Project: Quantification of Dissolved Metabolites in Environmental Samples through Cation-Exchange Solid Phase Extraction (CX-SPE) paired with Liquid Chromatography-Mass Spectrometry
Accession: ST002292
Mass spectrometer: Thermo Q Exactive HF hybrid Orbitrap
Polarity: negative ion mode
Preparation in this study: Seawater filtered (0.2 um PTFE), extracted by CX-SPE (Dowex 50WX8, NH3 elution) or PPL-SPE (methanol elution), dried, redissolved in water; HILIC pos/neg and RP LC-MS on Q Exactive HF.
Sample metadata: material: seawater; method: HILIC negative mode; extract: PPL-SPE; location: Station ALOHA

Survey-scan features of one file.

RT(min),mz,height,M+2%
20.74,167.057,1.3e5,-
20.74,154.959,9.9e4,-
20.74,199.062,9.9e4,-
20.74,164.065,7.6e4,-
20.74,129.055,5.9e4,-
20.74,440.861,5.6e4,-
20.74,227.069,4.7e4,-
20.74,188.046,3.8e4,-
20.76,123.067,5.5e4,-
20.76,103.029,4.1e4,-
20.77,61.018,1.3e5,-
20.77,212.877,4.0e4,-
20.79,186.067,6.0e4,-
20.79,174.042,4.7e4,-
20.81,352.895,4.8e4,-
20.82,234.100,5.7e4,-
20.82,221.104,3.8e4,-
20.84,61.017,2.5e5,-
20.84,88.039,4.6e4,-
20.86,153.066,6.6e4,-
20.86,84.990,4.3e4,-
20.86,416.843,3.7e4,-
20.89,61.010,4.4e4,-
20.92,90.970,2.5e5,-
20.92,116.024,2.5e5,-
20.92,217.073,7.8e4,-
20.92,93.020,3.9e4,-
20.92,303.903,3.9e4,-
20.94,96.056,2.2e5,-
20.94,100.039,2.1e5,-
20.94,164.082,1.4e5,-
20.94,158.047,1.4e5,-
20.94,142.040,1.4e5,-
20.94,119.061,1.3e5,-
20.94,183.067,1.3e5,-
20.94,159.031,1.1e5,-
20.94,176.046,1.1e5,-
20.94,87.019,9.1e4,-
20.94,61.998,8.3e4,-
20.94,219.089,8.0e4,-
20.94,108.045,7.0e4,-
20.94,61.027,6.5e4,-
20.94,251.106,5.4e4,-
20.94,158.055,5.4e4,-
20.94,190.081,5.0e4,-
20.94,257.116,4.8e4,-
20.94,195.067,4.6e4,-
20.94,217.084,4.5e4,-
20.94,107.060,4.4e4,-
20.94,161.054,3.9e4,-
20.94,181.052,3.9e4,-
20.95,163.051,5.2e4,-
20.97,243.100,1.0e5,-
20.97,227.315,5.1e4,-
20.97,96.032,4.7e4,-
20.97,102.019,4.5e4,-
20.97,256.085,4.3e4,-
20.97,252.101,3.9e4,-
20.97,149.083,3.8e4,-
21.00,128.045,4.4e4,-
21.00,79.956,4.3e4,-
21.00,231.100,4.1e4,-
21.02,87.008,1.0e5,-
21.02,116.959,6.0e4,-
21.04,75.993,5.2e4,-
21.05,286.923,5.1e4,-
21.05,267.101,4.8e4,-
21.05,210.932,4.1e4,-
21.10,228.070,5.2e4,-
21.12,162.078,9.4e4,-
21.12,192.078,8.2e4,-
21.12,136.014,6.2e4,-
21.12,93.019,4.8e4,-
21.12,108.027,4.3e4,-
21.13,151.070,5.6e4,-
21.13,137.071,5.5e4,-
21.13,173.035,4.0e4,-
21.17,61.002,1.2e5,-
21.17,143.045,4.6e4,-
21.18,67.029,2.2e5,-
21.18,141.066,7.5e4,-
21.18,134.864,4.7e4,-
21.18,209.068,4.0e4,-
21.18,227.069,3.8e4,-
21.20,144.056,2.7e5,-
21.20,173.046,2.5e5,-
21.20,216.089,2.0e5,-
21.20,120.019,1.7e5,-
21.20,193.073,1.7e5,-
21.20,205.073,1.5e5,-
21.20,110.024,1.4e5,-
21.20,156.056,1.3e5,-
21.20,117.020,1.1e5,-
21.20,84.008,1.0e5,-
21.20,146.055,1.0e5,-
21.20,172.051,9.4e4,-
21.20,162.030,9.2e4,-
21.20,230.105,8.8e4,-
21.20,155.036,8.5e4,-
21.20,220.084,8.2e4,-
21.20,241.085,8.2e4,-
21.20,190.062,8.2e4,-
21.20,147.056,8.1e4,-
21.20,230.069,7.7e4,-
21.20,108.032,6.1e4,-
21.20,224.094,5.9e4,-
21.20,188.083,5.2e4,-
21.20,187.073,4.6e4,-
21.20,188.046,4.6e4,-
21.20,82.048,4.0e4,-
21.20,273.111,4.0e4,-
21.20,253.085,4.0e4,-
21.20,231.089,4.0e4,-
21.22,198.078,2.4e5,-
21.22,164.046,2.4e5,-
21.22,89.013,1.9e5,-
21.22,127.050,1.9e5,-
21.22,84.019,1.8e5,-
21.22,191.057,1.5e5,-
21.22,185.083,1.4e5,-
21.22,225.090,1.3e5,-
21.22,200.058,1.1e5,-
21.22,200.094,1.0e5,-
21.22,169.051,9.3e4,-
21.22,177.041,9.1e4,-
21.22,232.084,8.9e4,-
21.22,255.101,8.6e4,-
21.22,229.085,8.6e4,-
21.22,185.047,8.3e4,-
21.22,199.074,7.1e4,-
21.22,188.094,6.1e4,-
21.22,218.105,5.8e4,-
21.22,96.044,4.9e4,-
21.23,191.094,1.5e5,-
21.23,210.079,1.4e5,-
21.23,246.930,1.3e5,-
21.23,120.971,8.5e4,-
21.23,153.030,8.0e4,-
21.23,164.057,6.2e4,-
21.23,182.047,5.9e4,-
21.23,160.070,5.5e4,-
21.23,152.082,5.5e4,-
21.25,334.897,1.9e5,-
21.25,268.925,1.2e5,-
21.25,76.990,5.8e4,-
21.25,189.041,5.6e4,-
21.25,221.068,4.7e4,-
21.25,180.926,4.3e4,-
21.25,294.112,4.0e4,-
21.26,125.899,5.2e4,-
21.28,72.008,9.6e4,-
21.28,142.062,4.7e4,-
21.30,99.055,1.1e5,-
21.30,178.073,6.3e4,-
21.30,192.089,5.0e4,-
21.30,88.039,3.8e4,-
21.31,113.035,2.7e5,-
21.31,114.019,2.5e5,-
21.31,110.043,1.8e5,-
21.31,178.062,1.8e5,-
21.31,108.056,1.7e5,-
21.31,179.057,1.5e5,-
21.31,151.051,1.4e5,-
21.31,137.046,1.3e5,-
21.31,160.062,1.2e5,-
21.31,151.062,1.2e5,-
21.31,104.024,1.2e5,-
21.31,174.078,1.2e5,-
21.31,115.014,9.8e4,-
21.31,92.032,9.7e4,-
21.31,126.030,9.7e4,-
21.31,176.057,9.6e4,-
21.31,132.020,9.5e4,-
21.31,149.035,8.6e4,-
21.31,92.013,5.4e4,-
21.31,143.071,4.6e4,-
21.31,126.066,4.3e4,-
21.31,93.018,4.2e4,-
21.31,227.312,4.1e4,-
21.31,416.843,4.1e4,-
21.31,178.081,3.8e4,-
21.31,187.081,3.8e4,-
21.33,61.036,6.8e4,-
21.33,103.029,4.6e4,-
21.35,180.077,1.0e5,-
21.35,223.074,3.8e4,-
21.38,93.045,6.7e4,-
21.40,191.019,4.4e4,-
21.41,143.045,3.9e4,-
21.43,112.039,1.0e5,-
21.43,168.041,8.7e4,-
21.43,126.019,7.1e4,-
21.43,239.106,6.7e4,-
21.43,123.030,6.1e4,-
21.43,269.116,5.2e4,-
21.43,195.089,4.0e4,-
21.44,133.040,2.5e5,-
21.44,166.062,2.5e5,-
21.44,294.904,2.3e5,-
21.44,135.056,2.1e5,-
21.44,150.030,1.9e5,-
21.44,108.039,1.6e5,-
21.44,188.057,1.3e5,-
21.44,84.027,1.2e5,-
21.44,158.035,1.2e5,-
21.44,135.067,1.2e5,-
21.44,147.031,1.2e5,-
21.44,158.072,8.9e4,-
21.44,132.039,6.9e4,-
21.44,206.068,6.3e4,-
21.44,244.084,6.1e4,-
21.44,148.062,5.9e4,-
21.44,96.019,5.8e4,-
21.44,129.045,5.4e4,-
21.44,139.014,5.3e4,-
21.44,127.014,4.9e4,-
21.44,201.089,4.9e4,-
21.44,167.046,4.8e4,-
21.44,227.202,4.8e4,-
21.44,108.027,4.6e4,-
21.44,174.042,4.5e4,-
21.44,187.098,4.2e4,-
21.44,187.073,4.1e4,-
21.44,256.085,3.9e4,-
21.44,149.083,3.8e4,-
21.46,123.019,1.8e5,-
21.46,228.089,1.5e5,-
21.46,101.023,1.3e5,-
21.46,135.019,1.1e5,-
21.46,100.003,1.1e5,-
21.46,128.034,7.9e4,-
21.46,114.935,7.3e4,-
21.46,116.034,6.4e4,-
21.46,61.027,6.2e4,-
21.46,246.100,6.2e4,-
21.46,109.941,5.9e4,-
21.46,146.965,5.4e4,-
21.46,195.052,4.4e4,-
21.46,207.052,4.3e4,-
21.46,271.096,4.2e4,-
21.46,103.029,4.1e4,-
21.46,212.130,4.0e4,-
21.48,61.017,2.6e5,-
21.48,172.062,2.3e5,-
21.48,140.046,2.2e5,-
21.48,94.029,1.9e5,-
21.48,400.869,1.3e5,-
21.48,129.030,1.3e5,-
21.48,96.969,1.0e5,-
21.48,115.029,8.8e4,-
21.48,155.046,8.2e4,-
21.48,226.074,7.7e4,-
21.48,112.051,7.0e4,-
21.48,122.024,6.0e4,-
21.48,180.041,5.9e4,-
21.48,172.071,5.7e4,-
21.48,112.003,5.6e4,-
21.49,152.046,2.6e5,-
21.49,96.008,2.1e5,-
21.49,138.030,1.9e5,-
21.49,85.040,1.8e5,-
21.49,184.063,1.8e5,-
21.49,135.030,1.6e5,-
21.49,61.018,1.6e5,-
21.49,154.062,1.2e5,-
21.49,117.020,1.2e5,-
21.49,101.035,1.0e5,-
21.49,79.029,1.0e5,-
21.49,141.030,8.7e4,-
21.49,122.071,7.5e4,-
21.49,137.054,7.0e4,-
21.49,132.867,6.2e4,-
21.49,139.062,5.7e4,-
21.49,119.048,5.6e4,-
21.49,215.057,5.3e4,-
21.49,83.032,4.9e4,-
21.49,251.106,4.8e4,-
21.49,235.084,4.3e4,-
21.49,154.025,4.2e4,-
21.49,110.071,4.1e4,-
